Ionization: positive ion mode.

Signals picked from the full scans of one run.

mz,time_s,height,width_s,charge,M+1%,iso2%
639.643,981,2.9e1,5,-,-,-
686.526,981,1.8e1,3,-,-,-
480.437,981,1.7e1,6,-,-,-
102.091,981,1.5e1,11,-,-,-
728.715,981,1.4e1,7,-,-,-
536.515,982,4.7e1,16,-,-,-
608.307,982,3.6e1,4,-,-,-
496.478,982,2.7e1,6,-,-,-
659.622,982,2.7e1,6,-,-,-
712.682,982,1.9e1,5,-,-,-
485.349,982,1.6e1,6,-,-,-
136.025,982,1.5e1,5,-,-,-
652.668,982,4.8e1,15,-,-,-
273.167,982,3.8e1,7,-,-,-
498.498,982,2.7e1,5,-,-,-
103.956,982,2.6e1,4,-,-,-
742.723,982,2.1e1,4,-,-,-
587.529,982,1.9e1,5,-,-,-
111.520,982,1.7e1,10,-,-,-
170.097,982,1.4e1,4,-,-,-
648.635,983,5.5e1,8,-,-,-
554.566,983,5.1e1,6,-,-,-
660.643,983,4.9e1,8,-,-,-
603.553,983,4.3e1,4,-,-,-
676.679,983,4.0e1,4,-,-,-
658.628,983,3.9e1,12,-,-,-
700.669,983,2.9e1,6,-,-,-
694.709,983,2.7e1,5,-,-,-
556.587,983,2.6e1,7,-,-,-
732.744,983,1.8e1,3,-,-,-
570.498,983,1.6e1,4,-,-,-
528.550,983,1.5e1,3,-,-,-
433.222,983,1.2e1,6,-,-,-
492.434,983,1.2e1,6,-,-,-
326.877,983,1.1e1,3,-,-,-
441.311,983,5.2e1,7,-,-,-
565.547,983,3.7e1,4,-,-,-
633.603,983,3.5e1,5,-,-,-
645.605,983,3.1e1,14,-,-,-
631.581,983,3.1e1,6,-,-,-
